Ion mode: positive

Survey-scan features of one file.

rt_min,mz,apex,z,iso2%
0.27,158.959,6.2e1,-,-
0.36,158.962,6.2e1,-,-
0.70,111.010,2.5e2,-,-
0.70,200.972,2.2e2,-,-
0.70,112.006,2.2e2,-,-
0.70,254.942,2.1e2,-,-
0.70,640.878,1.2e2,-,-
0.70,413.881,1.2e2,1,55
0.70,114.987,1.2e2,-,-
0.70,639.884,1.1e2,-,-
0.70,243.022,1.1e2,-,-
0.70,183.963,8.5e1,-,-
0.70,384.930,7.6e1,-,-
0.71,110.000,7.2e2,-,-
0.71,140.960,2.7e2,-,-
0.71,213.916,2.5e2,-,-
0.71,129.038,1.8e2,-,-
0.71,225.987,1.3e2,-,-
0.71,128.020,1.3e2,-,-
0.71,224.990,1.2e2,-,-
0.71,382.926,1.1e2,-,-
0.71,151.033,1.0e2,1,14
0.71,669.834,9.9e1,-,-
0.71,299.900,9.8e1,-,-
0.71,214.914,8.8e1,-,-
0.71,268.947,8.8e1,-,-
0.71,670.834,8.6e1,-,-
0.71,444.831,7.4e1,1,-
0.71,100.025,6.2e1,-,-
0.71,170.067,5.3e1,-,-
0.72,112.967,9.1e1,-,-
0.72,202.970,7.7e1,-,-
0.72,201.973,6.9e1,-,-
0.72,672.821,5.7e1,-,-
0.73,141.961,7.5e1,-,-
0.77,610.710,1.6e2,-,-
0.77,358.835,1.3e2,-,-
0.77,1030.534,1.0e2,-,-
0.77,762.672,7.7e1,-,-
0.77,678.709,6.5e1,-,-
0.78,526.754,4.8e2,-,-
0.78,274.874,3.7e2,-,-
0.78,442.794,3.3e2,-,-
0.78,794.611,1.7e2,-,-
0.78,444.793,1.3e2,-,-
0.78,946.557,1.3e2,-,-
0.78,862.599,1.3e2,-,-
0.78,1046.499,1.1e2,-,-
0.78,1200.452,1.0e2,-,-
0.78,276.874,8.5e1,-,-
0.78,1130.464,8.1e1,-,-
0.78,1198.442,7.5e1,-,-
0.78,1368.371,7.4e1,1,-
0.78,207.894,6.2e1,-,-
0.78,1452.324,6.1e1,-,-
0.78,950.563,5.7e1,-,-
0.78,426.820,5.5e1,-,-
0.78,594.740,5.4e1,-,-
0.79,290.841,2.7e3,-,-
0.79,542.725,1.4e3,1,57
0.79,458.765,1.1e3,-,-
0.79,292.845,9.3e2,-,-
0.79,208.884,5.3e2,-,-
0.79,460.765,5.2e2,-,-
0.79,626.689,2.5e2,-,-
0.79,710.652,2.1e2,-,-
0.79,124.923,2.1e2,-,-
0.79,712.653,1.6e2,-,-
0.79,880.576,1.5e2,-,-
0.79,628.691,1.5e2,-,-
0.79,796.615,1.5e2,-,-
0.79,778.640,1.4e2,-,-
0.79,1048.494,1.3e2,-,-
0.79,294.844,1.2e2,-,-
0.79,291.851,1.2e2,-,-
0.79,1116.480,1.1e2,-,-
0.79,966.537,7.5e1,-,-
0.79,1040.505,7.3e1,-,-
0.79,1206.416,6.5e1,-,-
0.79,870.561,6.3e1,-,-
0.79,1300.392,5.9e1,-,-
0.79,1290.389,5.8e1,-,-
0.79,1050.498,7.9e1,-,-
0.79,545.736,6.8e1,-,-
0.79,1075.499,5.3e1,-,-
0.81,208.971,8.2e2,-,-
0.82,185.031,2.7e2,-,-
0.82,212.846,2.4e2,-,-
0.82,171.017,1.4e2,-,-
0.82,105.110,8.7e1,-,-
0.83,174.892,1.3e2,-,-
0.83,310.820,6.6e1,-,-
0.85,148.057,4.1e2,-,-
0.85,130.047,3.3e2,-,-
0.85,102.055,8.1e1,-,-
0.85,104.070,6.2e1,-,-
0.86,147.075,1.9e2,-,-
0.87,219.026,1.3e2,-,-
0.89,455.112,5.8e2,-,-
0.90,138.052,2.3e2,-,-
0.90,381.080,1.9e2,-,-
0.91,293.061,6.1e2,-,-
0.91,116.069,2.5e2,-,-
0.92,307.045,1.2e2,-,-
0.92,265.019,5.4e1,-,-
0.94,543.127,6.7e2,1,15
0.94,382.079,6.2e2,-,-
0.94,383.079,4.7e2,-,-
0.94,325.111,4.7e2,-,-
0.94,365.101,3.6e2,-,-
0.94,127.038,2.7e2,-,-
0.94,490.180,1.4e2,-,-
0.94,1065.304,1.3e2,-,-
0.94,123.053,1.2e2,-,-
0.94,685.236,1.0e2,-,-
0.94,163.059,1.0e2,-,-
0.94,576.103,1.0e2,-,-
0.94,712.193,1.0e2,-,-
0.94,289.091,9.6e1,-,-
0.95,276.118,3.2e2,-,-
0.95,145.048,1.5e2,-,-
0.95,541.134,9.4e1,-,-
0.95,558.086,8.1e1,-,-
0.95,514.126,7.8e1,-,-
0.96,348.066,5.7e2,-,-
0.96,484.111,1.1e2,-,-
0.96,739.151,1.0e2,-,-
0.96,707.218,9.5e1,-,-
0.96,476.166,5.8e1,-,-
0.96,396.035,1.1e2,-,-
0.97,275.993,6.8e1,-,-
1.10,277.969,8.6e1,-,-
1.17,276.121,5.5e1,-,-
1.29,118.085,1.0e2,-,-
1.29,277.030,6.1e1,-,-
1.30,348.066,6.2e2,1,-
1.43,150.057,1.1e2,-,-
1.43,133.032,7.3e1,1,-
1.47,462.981,1.8e2,1,24
1.48,169.011,3.7e2,1,-
1.48,242.990,1.5e2,1,-
1.48,449.972,1.2e2,-,-
1.48,125.022,1.2e2,-,-
1.48,113.023,1.1e2,-,-
1.48,143.034,9.8e1,-,-
1.48,141.018,9.2e1,-,-
1.48,405.981,7.6e1,-,-
1.48,227.017,6.4e1,-,-
1.49,337.087,1.7e2,-,-
1.49,113.021,8.2e1,-,-
1.50,393.983,2.6e2,-,-
1.50,129.017,2.0e2,1,-
1.50,438.977,1.9e2,-,-
1.50,139.003,1.4e2,1,-
1.50,440.981,6.6e1,-,-
1.50,111.007,6.6e1,-,-
1.50,322.081,6.1e1,-,-
1.51,157.013,7.6e1,-,-
1.69,123.043,1.7e2,-,-
1.70,165.053,1.6e2,-,-
1.81,322.083,8.9e1,-,-
1.83,332.133,1.3e2,1,-
1.83,113.034,1.1e2,-,-
1.84,158.962,6.2e1,-,-
1.88,182.076,5.3e2,-,-
1.88,165.051,3.7e2,-,-
1.88,136.074,2.1e2,1,-
1.88,613.151,1.2e2,1,-
1.88,123.043,7.7e1,-,-
1.88,147.044,7.5e1,-,-
1.88,307.579,6.2e1,1,-
1.88,484.115,6.0e1,-,-
1.89,101.022,1.2e2,-,-
1.89,346.054,7.9e1,-,-
1.96,132.099,2.9e2,1,-
1.96,348.072,1.3e2,-,-
1.98,269.107,2.8e2,-,-
1.98,136.060,2.4e2,1,-
2.05,152.056,8.7e1,-,-
2.05,284.098,6.4e1,-,-
2.16,229.155,6.6e1,-,-
2.20,568.138,6.7e1,-,-
2.30,538.122,8.0e1,-,-
2.31,113.964,6.4e1,-,-
2.41,141.958,9.4e1,-,-
2.55,120.077,5.4e2,-,-
2.55,167.089,1.2e2,-,-
2.55,121.083,8.9e1,-,-
2.56,166.080,5.3e2,-,-
2.71,220.116,2.1e2,-,-
2.87,158.961,8.8e1,1,-
2.88,113.963,5.7e1,-,-
2.93,474.169,1.7e2,1,-
3.09,235.143,1.5e2,-,-
3.16,113.964,6.8e1,-,-
3.20,205.095,2.4e2,1,-
3.20,141.959,9.3e1,-,-
3.20,189.070,7.1e1,-,-
3.41,158.961,9.1e1,-,-
3.48,141.959,7.6e1,-,-
3.49,158.964,7.6e1,-,-
3.60,581.141,3.2e3,1,8
3.60,580.140,7.0e1,-,-
3.64,177.054,1.1e2,-,-
3.78,128.952,5.2e1,-,-
3.79,595.157,1.2e2,1,24
3.81,563.133,6.4e1,-,-
3.86,613.137,7.7e1,-,-
3.86,581.141,3.2e3,1,7
3.86,580.139,6.1e1,-,-
3.89,565.146,3.4e3,1,7
3.90,233.085,5.9e1,-,-
3.92,611.152,4.6e3,1,9
3.92,664.068,1.5e2,-,-
3.92,449.105,1.4e2,-,-
3.92,665.075,1.1e2,1,-
3.93,1274.213,7.1e1,-,-
3.94,610.153,8.6e1,-,-
4.00,595.162,1.4e2,1,-
4.00,337.054,6.5e1,1,-
4.06,565.148,2.5e3,1,-
4.08,727.206,6.8e1,-,-
4.08,340.073,4.1e2,1,-
4.08,730.045,1.4e2,-,-
4.08,437.989,1.1e2,-,-
4.08,434.018,6.5e1,-,-
4.12,449.101,1.2e3,-,-
4.12,450.110,3.2e2,-,-
4.15,618.066,6.0e1,-,-
4.16,565.145,4.0e3,1,8
4.17,547.138,1.1e2,1,-
4.25,236.181,2.8e2,-,-
4.28,649.079,1.4e2,-,-
4.29,596.165,1.9e3,1,6
4.29,433.112,2.3e2,-,-
4.29,648.076,1.9e2,-,-
4.29,1242.227,8.7e1,1,-
4.29,617.147,6.7e1,-,-
4.34,480.222,3.3e2,1,-
4.35,141.959,7.6e1,-,-
4.37,130.968,5.4e1,-,-
4.39,757.193,2.9e3,1,9
4.39,565.152,1.1e2,1,-
4.41,787.202,2.0e3,1,11
4.41,482.236,1.7e2,1,-
4.41,678.088,1.4e2,-,-
4.42,463.123,8.7e1,-,-
4.43,625.167,4.5e3,1,9
4.46,480.222,3.0e2,1,-
4.48,611.160,8.8e1,1,-
4.50,482.232,9.7e1,1,-
4.52,683.142,4.6e2,1,-
4.52,653.125,7.5e1,-,-
4.53,595.163,1.3e2,-,-
4.54,319.081,1.1e2,-,-
4.54,279.169,5.6e1,-,-
4.56,433.110,2.4e2,1,-
4.64,339.070,1.5e2,-,-
4.65,503.188,3.9e2,1,-
4.65,520.194,1.0e2,-,-
4.65,323.128,8.2e1,-,-
4.66,757.197,1.5e2,1,-
4.66,311.130,1.3e2,-,-
4.68,147.043,1.7e2,-,-
4.71,463.121,2.5e2,1,-
4.74,449.104,7.9e2,1,-
4.76,479.116,1.3e2,1,-
4.78,321.061,6.8e1,-,-
4.85,801.219,2.7e3,1,11
4.85,147.045,6.1e1,1,-
4.86,741.198,2.9e3,1,10
4.86,331.080,1.0e2,-,-
4.87,771.208,5.5e3,1,10
4.87,825.124,1.0e2,-,-
4.87,493.134,9.5e1,-,-
4.88,824.125,8.5e1,-,-
4.90,655.190,9.4e1,-,-
4.96,579.163,1.0e2,-,-
4.96,130.967,5.8e1,-,-
5.03,639.189,7.3e2,1,-
5.07,610.182,6.5e1,1,-
5.09,577.152,2.0e2,-,-
5.12,625.174,1.2e2,-,-
5.12,741.199,2.5e2,1,-
5.12,130.970,6.4e1,-,-
5.16,771.212,1.7e2,1,-
5.17,141.956,7.7e1,-,-
5.20,433.115,1.3e2,-,-
5.23,353.087,1.5e2,-,-
5.25,859.188,2.3e2,1,17
5.26,859.196,2.1e2,1,19
5.29,493.122,3.4e3,1,-
5.29,985.258,5.1e2,1,18
5.29,495.141,2.6e2,-,-
5.29,353.085,1.2e2,-,-
5.29,1038.165,1.0e2,-,-
5.29,492.125,8.4e1,-,-
5.29,1039.181,8.2e1,1,-
5.29,588.078,7.5e1,-,-
5.30,829.174,7.4e1,-,-
5.30,331.081,5.8e1,-,-
5.30,592.057,5.7e1,-,-
5.33,463.121,7.7e2,1,-
5.34,845.218,5.7e1,-,-
5.50,831.238,8.4e1,-,-
5.52,493.130,1.4e2,-,-
5.54,689.206,2.1e2,-,-
5.56,128.950,5.3e1,-,-
5.67,801.214,8.7e1,-,-
5.72,689.205,2.5e2,1,-
5.74,771.209,5.4e1,-,-
5.77,158.961,1.3e2,-,-
5.77,411.039,8.7e1,-,-
5.80,130.967,6.3e1,-,-
5.97,158.961,1.3e2,-,-
6.60,130.967,6.6e1,-,-
7.04,128.952,6.9e1,-,-
7.07,331.078,2.8e2,1,-
7.09,527.153,9.4e1,-,-
7.15,275.198,4.1e2,1,-
7.15,710.366,1.7e2,1,-
7.15,383.147,7.1e1,-,-
7.15,364.132,1.7e2,-,-
7.15,351.213,1.4e2,-,-
7.15,195.138,1.0e2,-,-
7.15,294.215,5.9e1,-,-
7.19,293.209,2.5e2,-,-
7.19,158.959,1.1e2,-,-
7.19,276.206,8.3e1,-,-
7.19,266.058,6.9e1,-,-
7.22,186.958,6.0e1,-,-
7.29,130.966,7.5e1,-,-
7.29,527.146,7.2e1,1,-
7.31,527.151,5.4e1,-,-
7.32,186.958,5.5e1,-,-
7.48,113.964,9.2e1,-,-
7.56,715.406,1.3e2,1,-
7.57,295.225,2.2e2,1,-
7.57,714.396,1.7e2,-,-
7.57,353.226,1.1e2,-,-
7.57,366.146,8.8e1,-,-
7.58,195.136,1.6e2,1,-
7.59,277.214,1.8e2,1,-
7.59,387.165,6.2e1,-,-
7.59,307.086,9.5e1,-,-
7.59,266.060,8.4e1,-,-
7.59,366.152,7.7e1,-,-
7.60,385.165,7.9e1,-,-
7.63,149.131,6.2e1,-,-
7.64,186.955,5.4e1,-,-
7.67,197.152,5.6e1,-,-
7.68,279.091,7.0e1,-,-
7.69,179.141,1.4e2,-,-
7.69,161.130,1.2e2,1,-
7.70,161.133,1.1e2,-,-
7.70,238.062,7.2e1,-,-
7.75,128.952,6.1e1,-,-
7.76,112.015,5.2e1,-,-
7.85,130.966,6.8e1,-,-
7.95,549.301,2.0e2,-,-
7.95,158.962,1.4e2,-,-
7.95,567.311,9.5e1,-,-
7.95,301.250,5.6e1,-,-
7.97,186.957,5.8e1,-,-
8.00,141.959,1.2e2,-,-
8.13,186.957,5.4e1,-,-
8.19,128.952,6.6e1,-,-
8.26,130.966,7.1e1,-,-
8.33,130.969,5.5e1,-,-
8.57,158.960,1.5e2,-,-
8.58,128.951,7.2e1,-,-
8.64,186.955,6.3e1,-,-
8.74,186.957,5.8e1,-,-
8.86,186.955,5.8e1,-,-
9.00,186.956,5.6e1,-,-
9.09,432.240,1.2e2,1,-
9.10,387.176,5.3e2,1,-
9.10,105.069,7.8e1,1,-
9.10,474.251,7.2e1,-,-
9.10,404.203,6.1e1,-,-
9.11,466.222,7.6e1,-,-
9.12,432.234,1.2e2,-,-
9.12,418.220,1.0e2,1,-
9.12,121.065,6.0e1,-,-
9.13,409.158,7.0e1,1,-
9.39,141.959,1.2e2,-,-
9.43,186.957,5.4e1,-,-
9.71,186.959,5.4e1,-,-
9.90,186.959,5.9e1,-,-
10.09,130.967,5.5e1,-,-
10.15,186.961,5.3e1,-,-
10.17,141.960,1.2e2,-,-
10.19,158.962,1.2e2,-,-
10.24,128.952,5.6e1,-,-
10.31,699.349,7.3e1,1,29
10.31,366.149,5.3e1,-,-
10.32,353.268,3.0e2,1,-
10.32,730.281,1.2e2,1,-
10.32,497.308,1.2e2,-,-
10.32,659.358,1.1e2,1,-
